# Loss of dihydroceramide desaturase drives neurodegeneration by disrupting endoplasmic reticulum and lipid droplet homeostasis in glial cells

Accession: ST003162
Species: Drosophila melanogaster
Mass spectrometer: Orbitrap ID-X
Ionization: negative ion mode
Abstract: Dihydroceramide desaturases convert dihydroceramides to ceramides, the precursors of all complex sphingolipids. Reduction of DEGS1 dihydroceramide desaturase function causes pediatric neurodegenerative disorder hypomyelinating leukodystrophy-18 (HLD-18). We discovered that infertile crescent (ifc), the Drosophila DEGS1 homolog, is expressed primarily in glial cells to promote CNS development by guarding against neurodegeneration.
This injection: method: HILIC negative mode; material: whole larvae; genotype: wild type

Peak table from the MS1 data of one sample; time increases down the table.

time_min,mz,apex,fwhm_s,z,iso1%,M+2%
7.73,96.970,1.3e5,4,-,-,-
7.73,205.035,7.5e4,3,-,-,-
7.73,543.056,2.6e4,8,1,25,-
7.73,119.050,2.5e4,5,-,-,-
7.73,130.014,5.4e4,5,-,-,-
7.74,261.030,5.2e4,7,-,-,-
7.74,263.041,2.2e4,8,-,-,-
7.74,262.041,1.9e4,5,-,-,-
7.74,782.616,1.3e4,4,-,-,-
7.75,543.058,2.6e4,5,-,-,-
7.76,83.025,5.3e4,19,-,-,-
7.76,260.044,3.7e4,8,-,-,-
7.76,260.001,1.2e4,3,-,-,-
7.76,91.030,5.2e4,4,1,7,-
7.77,503.164,1.7e4,5,-,-,-
7.78,96.970,6.1e4,4,-,-,-
7.79,205.035,1.4e5,8,1,9,4
7.79,202.072,2.6e4,4,-,-,-
7.79,141.021,5.7e4,3,-,-,-
7.79,125.024,2.2e4,23,-,-,-
7.80,91.022,1.3e5,6,-,-,-
7.80,91.030,5.6e4,2,-,-,-
7.82,130.087,7.7e4,3,-,-,-
7.82,88.988,4.3e4,7,-,-,-
7.82,261.030,1.7e4,2,-,-,-
7.83,88.040,1.5e5,3,-,-,-
7.85,665.215,1.4e5,8,1,25,6
7.85,112.986,1.8e4,3,-,-,-
7.85,356.989,1.5e4,6,-,-,-
7.86,119.025,3.7e4,5,-,-,-
7.86,194.928,1.6e4,9,-,-,-
7.88,93.001,2.8e4,3,-,-,-
7.88,666.220,2.6e4,5,1,30,9
7.88,260.027,2.3e4,7,-,-,-
7.88,92.025,2.2e4,4,-,-,-
7.88,130.041,1.3e4,6,-,-,-
7.89,184.986,6.0e4,8,1,3,-
7.89,98.956,2.9e4,8,-,-,-
7.90,203.104,1.2e5,9,-,-,-
7.92,112.052,4.7e4,3,-,-,-
7.92,117.020,1.5e4,2,-,-,-
7.93,101.024,1.8e4,11,-,-,-
7.94,421.075,7.4e4,7,1,10,4
7.94,157.052,1.8e4,6,-,-,-
7.94,130.041,1.3e4,4,1,16,-
7.95,119.025,3.5e4,6,-,-,-
7.95,93.001,2.7e4,3,-,-,-
7.95,505.989,1.9e4,9,1,12,-
8.00,89.024,7.9e4,3,-,-,-
8.02,112.052,4.9e4,7,-,-,-
8.03,119.025,3.5e4,2,-,-,-
8.03,88.988,3.2e4,6,-,-,-
8.04,114.056,1.2e5,8,-,-,-
8.04,90.010,5.5e4,2,-,-,-
8.04,88.040,1.9e5,43,1,3,-
8.04,178.051,1.7e5,42,1,3,-
8.04,128.035,1.6e5,15,1,8,10
8.04,99.020,9.0e4,28,-,-,-
8.04,130.087,8.6e4,22,1,8,-
8.04,83.025,6.7e4,13,-,-,-
8.04,112.052,6.2e4,3,-,-,-
8.04,97.041,6.2e4,16,1,5,-
8.04,119.025,4.5e4,6,-,-,-
8.04,103.040,4.4e4,11,1,5,19
8.04,174.957,3.4e4,15,-,-,-
8.04,282.107,3.3e4,8,1,11,-
8.04,116.072,3.2e4,7,1,6,-
8.04,100.986,2.7e4,15,-,-,-
8.04,112.986,2.6e4,33,-,-,-
8.04,742.068,2.6e4,4,1,26,-
8.04,157.052,2.4e4,4,-,-,-
8.04,275.089,2.4e4,5,1,8,-
8.04,116.025,2.3e4,24,-,-,-
8.04,136.943,1.8e4,6,-,-,-
8.04,303.039,1.7e4,6,-,-,-
8.04,521.166,1.7e4,4,1,25,-
8.04,173.488,1.6e4,3,-,-,-
8.04,144.020,1.5e4,17,-,-,-
8.04,181.052,1.5e4,23,-,-,-
8.04,158.036,1.4e4,32,-,-,-
8.05,91.022,1.4e5,27,-,-,-
8.05,89.025,1.2e5,2,1,4,-
8.05,91.030,6.0e4,12,-,-,-
8.05,74.025,5.8e4,18,1,3,-
8.05,135.045,4.5e4,34,-,-,-
8.05,116.035,2.6e4,12,-,-,-
8.05,101.024,2.1e4,30,-,-,-
8.05,137.036,1.3e4,11,-,-,-
8.06,134.047,2.7e4,29,1,8,-
8.06,827.268,1.3e4,5,-,-,-
8.07,141.021,6.4e4,5,1,9,-
8.07,145.098,2.9e4,8,1,9,-
8.07,521.258,2.4e4,5,1,20,-
8.07,198.125,1.9e4,6,-,-,-
8.07,191.020,1.8e4,10,-,-,-
8.07,422.178,1.2e4,5,1,21,-
8.08,113.036,4.1e4,14,1,8,-
8.08,92.025,2.8e4,12,-,-,-
8.08,159.031,2.5e4,11,1,9,-
8.08,76.970,2.1e4,24,-,-,-
